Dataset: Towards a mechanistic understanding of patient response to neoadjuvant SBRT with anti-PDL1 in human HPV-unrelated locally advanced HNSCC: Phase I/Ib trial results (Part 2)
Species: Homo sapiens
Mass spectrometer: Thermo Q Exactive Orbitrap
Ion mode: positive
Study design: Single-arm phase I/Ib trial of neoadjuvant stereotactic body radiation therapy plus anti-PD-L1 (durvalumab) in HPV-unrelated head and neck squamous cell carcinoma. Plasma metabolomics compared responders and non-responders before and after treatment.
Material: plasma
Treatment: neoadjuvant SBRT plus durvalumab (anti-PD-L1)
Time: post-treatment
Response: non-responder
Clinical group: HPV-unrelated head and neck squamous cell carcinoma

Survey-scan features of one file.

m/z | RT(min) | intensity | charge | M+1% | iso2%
623.143 | 0.69 | 3.8e5 | - | - | -
159.028 | 0.69 | 3.8e5 | - | - | -
658.201 | 0.69 | 3.7e5 | - | - | -
245.077 | 0.69 | 3.7e5 | - | - | -
209.092 | 0.69 | 3.6e5 | - | - | -
178.086 | 0.69 | 3.3e5 | - | - | -
212.999 | 0.69 | 3.2e5 | - | - | -
179.048 | 0.69 | 3.1e5 | - | - | -
173.092 | 0.69 | 2.9e5 | - | - | -
176.128 | 0.69 | 2.9e5 | - | - | -
124.036 | 0.69 | 2.8e5 | - | - | -
69.070 | 0.69 | 2.7e5 | - | - | -
216.069 | 0.69 | 2.7e5 | - | - | -
154.050 | 0.69 | 2.6e5 | - | - | -
527.071 | 0.69 | 2.6e5 | - | - | -
142.086 | 0.69 | 2.5e5 | - | - | -
286.932 | 0.69 | 2.5e5 | - | - | -
202.118 | 0.69 | 2.5e5 | - | - | -
899.260 | 0.69 | 2.5e5 | - | - | -
529.088 | 0.69 | 2.5e5 | - | - | -
282.120 | 0.69 | 2.4e5 | - | - | -
262.038 | 0.69 | 2.3e5 | - | - | -
149.060 | 0.69 | 2.1e5 | - | - | -
170.033 | 0.69 | 2.0e5 | - | - | -
226.045 | 0.69 | 1.7e5 | - | - | -
248.096 | 0.69 | 1.5e5 | - | - | -
709.791 | 0.69 | 1.4e5 | - | - | -
279.055 | 0.69 | 1.4e5 | - | - | -
128.071 | 0.69 | 1.3e5 | - | - | -
272.954 | 0.69 | 1.3e5 | - | - | -
885.105 | 0.69 | 1.0e5 | - | - | -
388.093 | 0.69 | 4.4e5 | - | - | -
435.038 | 0.69 | 4.2e5 | - | - | -
252.971 | 0.69 | 3.5e5 | - | - | -
263.123 | 0.69 | 3.3e5 | - | - | -
318.190 | 0.69 | 2.9e5 | - | - | -
345.128 | 0.69 | 2.9e5 | - | - | -
148.043 | 0.69 | 2.8e5 | - | - | -
354.011 | 0.69 | 2.4e5 | - | - | -
329.095 | 0.69 | 2.3e5 | - | - | -
103.054 | 0.69 | 1.9e5 | - | - | -
389.987 | 0.69 | 1.9e5 | - | - | -
263.087 | 0.69 | 1.8e5 | - | - | -
123.055 | 0.69 | 1.8e5 | - | - | -
151.039 | 0.69 | 1.5e5 | - | - | -
771.092 | 0.69 | 1.1e5 | - | - | -
457.020 | 0.70 | 4.1e5 | - | - | -
185.115 | 0.70 | 3.3e5 | - | - | -
511.107 | 0.70 | 1.2e5 | - | - | -
96.044 | 0.70 | 1.1e5 | - | - | -
140.986 | 0.70 | 2.0e5 | - | - | -
158.922 | 0.70 | 1.8e5 | - | - | -
231.084 | 0.70 | 1.8e5 | - | - | -
451.012 | 0.70 | 1.2e5 | - | - | -
232.027 | 0.70 | 9.8e4 | - | - | -
87.044 | 0.70 | 8.8e4 | - | - | -
214.092 | 0.70 | 8.3e4 | - | - | -
227.079 | 0.71 | 4.2e5 | - | - | -
125.986 | 0.71 | 3.4e5 | - | - | -
371.997 | 0.71 | 3.2e5 | - | - | -
261.131 | 0.71 | 2.8e5 | - | - | -
81.520 | 0.71 | 2.7e5 | - | - | -
570.036 | 0.71 | 2.6e5 | - | - | -
383.964 | 0.71 | 2.5e5 | - | - | -
111.519 | 0.71 | 2.4e5 | - | - | -
100.011 | 0.71 | 2.1e5 | - | - | -
405.946 | 0.71 | 2.0e5 | - | - | -
275.109 | 0.71 | 1.9e5 | - | - | -
215.983 | 0.71 | 1.7e5 | - | - | -
548.054 | 0.71 | 1.6e5 | - | - | -
211.069 | 0.71 | 1.5e5 | - | - | -
235.180 | 0.71 | 1.4e5 | - | - | -
195.123 | 0.71 | 1.2e5 | - | - | -
258.109 | 0.71 | 1.2e5 | - | - | -
289.089 | 0.71 | 1.2e5 | - | - | -
253.127 | 0.71 | 1.0e5 | - | - | -
584.031 | 0.71 | 9.1e4 | - | - | -
682.064 | 0.71 | 2.4e5 | - | - | -
180.086 | 0.71 | 2.2e5 | - | - | -
139.018 | 0.71 | 2.2e5 | - | - | -
134.045 | 0.71 | 1.9e5 | - | - | -
213.147 | 0.71 | 1.3e5 | - | - | -
196.865 | 0.71 | 1.2e5 | - | - | -
479.002 | 0.71 | 1.2e5 | - | - | -
155.107 | 0.71 | 1.1e5 | - | - | -
154.880 | 0.71 | 1.1e5 | - | - | -
704.045 | 0.71 | 1.0e5 | - | - | -
324.001 | 0.71 | 9.9e4 | - | - | -
465.968 | 0.71 | 7.8e4 | - | - | -
95.085 | 0.71 | 6.9e4 | - | - | -
447.931 | 0.71 | 6.8e4 | - | - | -
660.081 | 0.72 | 3.8e5 | - | - | -
382.988 | 0.72 | 2.9e5 | - | - | -
210.127 | 0.72 | 1.9e5 | - | - | -
353.026 | 0.72 | 1.5e5 | - | - | -
103.050 | 0.72 | 1.4e5 | - | - | -
312.952 | 0.72 | 1.2e5 | - | - | -
419.942 | 0.72 | 8.6e4 | - | - | -
608.311 | 0.72 | 8.1e4 | - | - | -
270.155 | 0.72 | 7.2e4 | - | - | -
218.984 | 0.72 | 6.0e4 | - | - | -
608.174 | 0.72 | 2.8e5 | - | - | -
97.076 | 0.72 | 1.6e5 | - | - | -
158.154 | 0.72 | 9.2e4 | - | - | -
676.054 | 0.72 | 9.1e4 | - | - | -
187.126 | 0.73 | 8.4e4 | - | - | -
959.197 | 0.73 | 7.3e4 | - | - | -
127.039 | 0.73 | 6.8e4 | - | - | -
101.060 | 0.73 | 5.8e4 | - | - | -
75.044 | 0.73 | 4.8e4 | - | - | -
175.511 | 0.73 | 1.6e5 | - | - | -
75.080 | 0.73 | 8.4e4 | - | - | -
199.169 | 0.73 | 4.7e4 | - | - | -
140.011 | 0.74 | 4.0e5 | - | - | -
86.060 | 0.74 | 3.2e5 | - | - | -
659.834 | 0.74 | 2.0e5 | - | - | -
156.984 | 0.74 | 1.5e5 | - | - | -
379.991 | 0.74 | 1.5e5 | - | - | -
385.991 | 0.74 | 1.2e5 | - | - | -
921.241 | 0.74 | 1.1e5 | - | - | -
247.173 | 0.74 | 9.8e4 | - | - | -
198.010 | 0.74 | 8.9e4 | - | - | -
332.048 | 0.74 | 7.6e4 | - | - | -
81.045 | 0.74 | 5.6e4 | - | - | -
85.078 | 0.74 | 5.3e4 | - | - | -
131.010 | 0.74 | 4.9e4 | - | - | -
73.398 | 0.74 | 4.0e4 | - | - | -
125.096 | 0.74 | 3.9e4 | - | - | -
191.102 | 0.74 | 1.9e5 | - | - | -
207.149 | 0.74 | 1.8e5 | - | - | -
124.037 | 0.74 | 1.5e5 | - | - | -
333.115 | 0.74 | 1.1e5 | - | - | -
675.078 | 0.74 | 8.0e4 | - | - | -
201.087 | 0.74 | 7.6e4 | - | - | -
247.143 | 0.74 | 7.5e4 | - | - | -
101.047 | 0.74 | 5.3e4 | - | - | -
944.227 | 0.74 | 4.8e4 | - | - | -
159.028 | 0.74 | 4.2e4 | - | - | -
194.096 | 0.74 | 3.6e4 | - | - | -
328.161 | 0.75 | 1.8e5 | - | - | -
124.087 | 0.75 | 1.1e5 | - | - | -
372.994 | 0.75 | 9.6e4 | - | - | -
192.069 | 0.75 | 7.5e4 | - | - | -
155.154 | 0.75 | 6.7e4 | - | - | -
127.075 | 0.75 | 5.8e4 | - | - | -
124.039 | 0.75 | 4.6e4 | - | - | -
151.062 | 0.75 | 3.6e4 | - | - | -
631.803 | 0.75 | 2.3e5 | - | - | -
122.547 | 0.75 | 1.6e5 | - | - | -
105.091 | 0.75 | 4.9e4 | - | - | -
370.999 | 0.76 | 3.4e5 | - | - | -
111.039 | 0.76 | 3.3e5 | - | - | -
94.045 | 0.76 | 3.2e5 | - | - | -
70.065 | 0.76 | 2.2e5 | - | - | -
84.057 | 0.76 | 1.7e5 | - | - | -
339.037 | 0.76 | 1.7e5 | - | - | -
99.092 | 0.76 | 1.5e5 | - | - | -
391.986 | 0.76 | 1.1e5 | - | - | -
392.982 | 0.76 | 1.0e5 | - | - | -
696.058 | 0.76 | 9.5e4 | - | - | -
417.962 | 0.76 | 8.5e4 | - | - | -
133.993 | 0.76 | 5.0e4 | - | - | -
142.123 | 0.76 | 5.0e4 | - | - | -
91.027 | 0.76 | 4.8e4 | - | - | -
219.976 | 0.76 | 4.7e4 | - | - | -
158.037 | 0.77 | 8.9e4 | - | - | -
205.086 | 0.77 | 6.6e4 | - | - | -
95.044 | 0.77 | 6.1e4 | - | - | -
112.518 | 0.77 | 5.8e4 | - | - | -
186.539 | 0.77 | 2.1e5 | - | - | -
73.398 | 0.77 | 4.8e4 | - | - | -
214.988 | 0.77 | 4.6e4 | - | - | -
143.081 | 0.78 | 4.1e5 | - | - | -
674.076 | 0.78 | 3.0e5 | - | - | -
623.136 | 0.78 | 2.9e5 | - | - | -
899.259 | 0.78 | 1.5e5 | - | - | -
123.040 | 0.78 | 1.5e5 | - | - | -
75.947 | 0.78 | 1.5e5 | - | - | -
915.230 | 0.78 | 9.6e4 | - | - | -
192.050 | 0.78 | 9.5e4 | - | - | -
109.521 | 0.78 | 9.3e4 | - | - | -
676.076 | 0.78 | 8.4e4 | - | - | -
665.088 | 0.78 | 8.2e4 | - | - | -
956.177 | 0.78 | 7.6e4 | - | - | -
356.009 | 0.78 | 7.2e4 | - | - | -
736.076 | 0.78 | 6.9e4 | - | - | -
609.174 | 0.78 | 6.9e4 | - | - | -
283.262 | 0.78 | 6.8e4 | - | - | -
143.930 | 0.78 | 6.5e4 | - | - | -
451.167 | 0.78 | 5.0e4 | - | - | -
118.050 | 0.78 | 4.5e4 | - | - | -
108.023 | 0.78 | 1.0e5 | - | - | -
953.174 | 0.78 | 8.7e4 | - | - | -
140.068 | 0.78 | 4.2e4 | - | - | -
171.959 | 0.78 | 4.0e4 | - | - | -
133.032 | 0.79 | 1.3e5 | - | - | -
195.525 | 0.79 | 5.8e4 | - | - | -
140.990 | 0.79 | 5.1e4 | - | - | -
150.058 | 0.79 | 4.4e5 | - | - | -
86.060 | 0.79 | 2.4e5 | - | - | -
